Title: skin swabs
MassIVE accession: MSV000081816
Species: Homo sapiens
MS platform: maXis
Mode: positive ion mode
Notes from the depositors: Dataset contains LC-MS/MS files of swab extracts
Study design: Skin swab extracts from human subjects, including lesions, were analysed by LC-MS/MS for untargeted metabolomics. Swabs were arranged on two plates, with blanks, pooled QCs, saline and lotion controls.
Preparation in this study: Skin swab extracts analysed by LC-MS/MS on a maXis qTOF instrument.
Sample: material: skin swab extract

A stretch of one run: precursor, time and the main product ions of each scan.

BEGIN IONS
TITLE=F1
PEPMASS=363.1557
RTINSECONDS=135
131.064 25
297.114 20
303.139 66
305.149 69
318.176 100
347.160 60
END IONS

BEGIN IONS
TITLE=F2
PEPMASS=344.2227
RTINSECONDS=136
89.059 12
90.087 2
103.033 2
133.085 15
134.088 2
134.112 1
177.116 7
215.093 1
221.136 2
221.167 1
283.171 3
309.203 2
326.017 2
327.201 100
327.289 4
328.204 20
328.244 2
329.207 2
END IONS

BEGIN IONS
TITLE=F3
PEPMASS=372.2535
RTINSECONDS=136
116.069 14
133.083 13
177.110 10
207.121 7
217.108 4
228.115 6
235.112 4
285.986 4
327.201 86
327.304 6
328.202 25
336.207 8
354.217 11
355.156 4
355.210 5
356.173 10
356.207 8
372.258 100
END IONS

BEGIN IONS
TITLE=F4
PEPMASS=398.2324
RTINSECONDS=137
113.051 23
116.069 18
160.098 28
163.117 22
174.132 15
178.129 22
204.123 54
215.141 14
248.146 100
249.154 14
264.183 10
292.171 59
293.167 13
311.185 19
337.202 12
354.216 16
370.245 25
396.172 13
END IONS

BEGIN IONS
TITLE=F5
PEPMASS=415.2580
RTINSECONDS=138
116.077 25
127.095 17
209.080 21
228.093 21
263.993 25
292.182 34
299.207 16
336.199 22
367.189 17
368.223 23
370.231 17
380.226 41
397.207 19
398.211 30
398.243 100
400.261 20
403.251 20
413.270 15
END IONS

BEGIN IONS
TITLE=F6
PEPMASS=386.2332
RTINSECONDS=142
89.063 6
103.039 8
128.076 8
133.087 6
147.067 8
173.078 7
235.116 12
238.174 8
239.090 9
241.148 6
242.092 6
279.145 7
295.185 9
310.148 6
341.181 100
363.019 7
366.135 7
368.218 11
END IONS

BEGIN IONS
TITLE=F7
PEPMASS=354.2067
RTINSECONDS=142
87.046 35
103.037 54
107.071 45
132.100 47
133.088 36
148.068 45
176.130 41
178.106 45
227.110 31
248.151 100
251.089 52
258.148 43
279.148 33
283.168 34
292.159 40
310.195 62
319.082 43
320.192 35
END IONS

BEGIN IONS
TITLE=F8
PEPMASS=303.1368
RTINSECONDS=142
143.120 21
171.109 100
177.061 26
197.237 5
207.104 18
215.035 21
255.214 31
267.119 15
287.086 26
287.146 32
300.080 26
301.204 17
END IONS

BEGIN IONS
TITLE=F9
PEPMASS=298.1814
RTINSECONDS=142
133.086 13
158.902 14
168.043 4
177.117 6
243.137 16
250.964 14
253.160 17
257.245 8
263.147 100
265.249 9
279.073 4
281.185 16
END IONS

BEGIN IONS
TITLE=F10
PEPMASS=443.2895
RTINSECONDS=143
102.057 4
116.070 5
145.087 5
160.097 10
162.106 4
204.126 22
220.162 4
248.149 33
264.181 4
292.172 17
293.173 5
370.240 19
380.228 16
384.021 6
398.238 100
399.239 28
400.241 4
428.261 8
END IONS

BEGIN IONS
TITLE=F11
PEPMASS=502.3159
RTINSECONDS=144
79.056 39
107.045 34
132.085 65
133.099 48
187.088 50
208.074 37
208.094 39
220.025 46
220.151 46
264.155 44
308.213 100
355.220 46
371.164 56
392.732 42
439.256 40
450.889 80
457.323 62
468.910 69
END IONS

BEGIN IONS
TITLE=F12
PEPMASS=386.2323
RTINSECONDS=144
89.058 5
103.040 6
132.073 3
133.085 20
177.112 11
221.138 4
228.116 2
235.111 3
239.155 3
251.163 3
265.156 3
283.053 3
283.175 3
368.228 5
371.225 100
371.274 12
372.235 5
386.234 3
END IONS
